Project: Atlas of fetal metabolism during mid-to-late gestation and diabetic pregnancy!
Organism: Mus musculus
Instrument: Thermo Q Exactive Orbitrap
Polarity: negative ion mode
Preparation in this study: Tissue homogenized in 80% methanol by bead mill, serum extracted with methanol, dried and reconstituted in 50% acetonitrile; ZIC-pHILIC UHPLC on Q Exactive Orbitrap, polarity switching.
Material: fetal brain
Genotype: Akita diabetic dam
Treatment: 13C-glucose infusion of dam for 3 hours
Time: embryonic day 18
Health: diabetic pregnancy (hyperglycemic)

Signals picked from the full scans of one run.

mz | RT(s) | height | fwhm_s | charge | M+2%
286.070 | 408 | 7.7e4 | 16 | - | -
305.044 | 408 | 7.5e4 | 38 | - | -
166.043 | 408 | 7.4e4 | 50 | - | -
327.086 | 408 | 6.8e4 | 19 | - | -
226.986 | 408 | 6.8e4 | 28 | - | -
209.933 | 408 | 5.9e4 | 22 | - | -
418.111 | 408 | 5.6e4 | 16 | - | -
221.061 | 408 | 5.3e4 | 16 | - | -
304.015 | 408 | 5.2e4 | 16 | - | -
362.027 | 408 | 5.1e4 | 16 | - | -
572.079 | 408 | 5.0e4 | 19 | - | -
196.064 | 408 | 4.8e4 | 22 | - | -
374.145 | 408 | 4.7e4 | 19 | - | -
380.087 | 408 | 4.4e4 | 13 | - | -
291.994 | 408 | 4.3e4 | 13 | - | -
211.083 | 408 | 4.0e4 | 16 | - | -
284.049 | 408 | 4.0e4 | 16 | - | -
288.909 | 408 | 3.9e4 | 19 | - | -
291.065 | 408 | 3.3e4 | 13 | - | -
228.955 | 408 | 2.8e4 | 13 | - | -
249.056 | 411 | 2.2e5 | 19 | - | -
308.115 | 411 | 2.1e5 | 16 | - | -
248.043 | 411 | 2.0e5 | 19 | - | -
321.001 | 411 | 1.8e5 | 16 | - | -
319.003 | 411 | 1.7e5 | 16 | - | -
195.010 | 411 | 1.6e5 | 16 | - | -
326.064 | 411 | 1.5e5 | 16 | - | -
118.035 | 411 | 1.5e5 | 10 | - | -
249.047 | 411 | 1.5e5 | 19 | - | -
178.006 | 411 | 1.4e5 | 16 | - | -
344.074 | 411 | 1.3e5 | 13 | - | -
244.022 | 411 | 1.3e5 | 28 | - | -
250.050 | 411 | 1.2e5 | 16 | - | -
250.060 | 411 | 8.5e4 | 19 | - | -
160.060 | 411 | 8.2e4 | 22 | - | -
245.007 | 411 | 7.9e4 | 31 | - | -
366.057 | 411 | 7.9e4 | 13 | - | -
251.053 | 411 | 7.5e4 | 16 | - | -
283.113 | 411 | 7.3e4 | 22 | - | -
399.130 | 411 | 7.2e4 | 16 | - | -
222.055 | 411 | 6.3e4 | 16 | - | -
295.054 | 411 | 6.1e4 | 16 | - | -
274.177 | 411 | 5.9e4 | 22 | - | -
472.129 | 411 | 5.8e4 | 16 | - | -
191.048 | 411 | 5.5e4 | 91 | - | -
401.093 | 411 | 5.3e4 | 16 | - | -
300.001 | 411 | 5.3e4 | 13 | - | -
318.012 | 411 | 5.0e4 | 13 | - | -
285.120 | 411 | 4.2e4 | 16 | - | -
344.109 | 411 | 4.0e4 | 16 | - | -
203.103 | 411 | 3.6e4 | 16 | - | -
191.066 | 411 | 3.5e4 | 13 | - | -
229.031 | 411 | 3.4e4 | 22 | - | -
216.993 | 411 | 3.3e4 | 19 | - | -
95.004 | 411 | 3.0e4 | 73 | - | -
185.011 | 414 | 2.4e5 | 19 | - | -
118.083 | 414 | 2.0e5 | 28 | - | -
118.063 | 414 | 1.9e5 | 22 | - | -
144.005 | 414 | 1.7e5 | 31 | - | -
209.066 | 414 | 1.7e5 | 22 | - | -
429.141 | 414 | 1.4e5 | 19 | - | -
118.045 | 414 | 1.2e5 | 25 | - | -
276.095 | 414 | 1.2e5 | 16 | - | -
227.007 | 414 | 9.3e4 | 31 | - | -
279.058 | 414 | 8.6e4 | 16 | - | -
311.108 | 414 | 8.0e4 | 22 | - | -
384.119 | 414 | 7.6e4 | 13 | - | -
306.150 | 414 | 7.5e4 | 16 | - | -
292.016 | 414 | 7.3e4 | 13 | - | -
391.135 | 414 | 6.9e4 | 13 | - | -
114.030 | 414 | 6.7e4 | 19 | - | -
118.053 | 414 | 6.7e4 | 22 | - | -
118.033 | 414 | 6.0e4 | 22 | - | -
158.042 | 414 | 5.2e4 | 16 | - | -
118.044 | 414 | 4.7e4 | 19 | - | -
229.084 | 414 | 4.0e4 | 22 | - | -
400.133 | 414 | 3.7e4 | 13 | - | -
174.007 | 414 | 3.5e4 | 16 | - | -
171.076 | 414 | 3.1e4 | 19 | - | -
321.048 | 414 | 2.5e4 | 13 | - | -
435.135 | 418 | 2.3e5 | 16 | - | -
431.103 | 418 | 1.8e5 | 19 | - | -
328.124 | 418 | 1.8e5 | 16 | - | -
72.008 | 418 | 1.8e5 | 25 | - | -
322.094 | 418 | 1.6e5 | 16 | - | -
278.063 | 418 | 1.5e5 | 22 | - | -
195.078 | 418 | 1.2e5 | 27 | - | -
299.024 | 418 | 1.2e5 | 18 | - | -
449.114 | 418 | 1.0e5 | 19 | - | -
366.121 | 418 | 9.7e4 | 22 | - | -
281.073 | 418 | 8.7e4 | 16 | - | -
226.904 | 418 | 8.6e4 | 19 | - | -
300.085 | 418 | 8.3e4 | 18 | - | -
279.066 | 418 | 8.1e4 | 16 | - | -
429.088 | 418 | 7.8e4 | 16 | - | -
302.072 | 418 | 7.7e4 | 16 | - | -
288.120 | 418 | 7.7e4 | 28 | - | -
329.127 | 418 | 7.2e4 | 16 | - | -
329.138 | 418 | 5.9e4 | 13 | - | -
330.131 | 418 | 5.7e4 | 13 | - | -
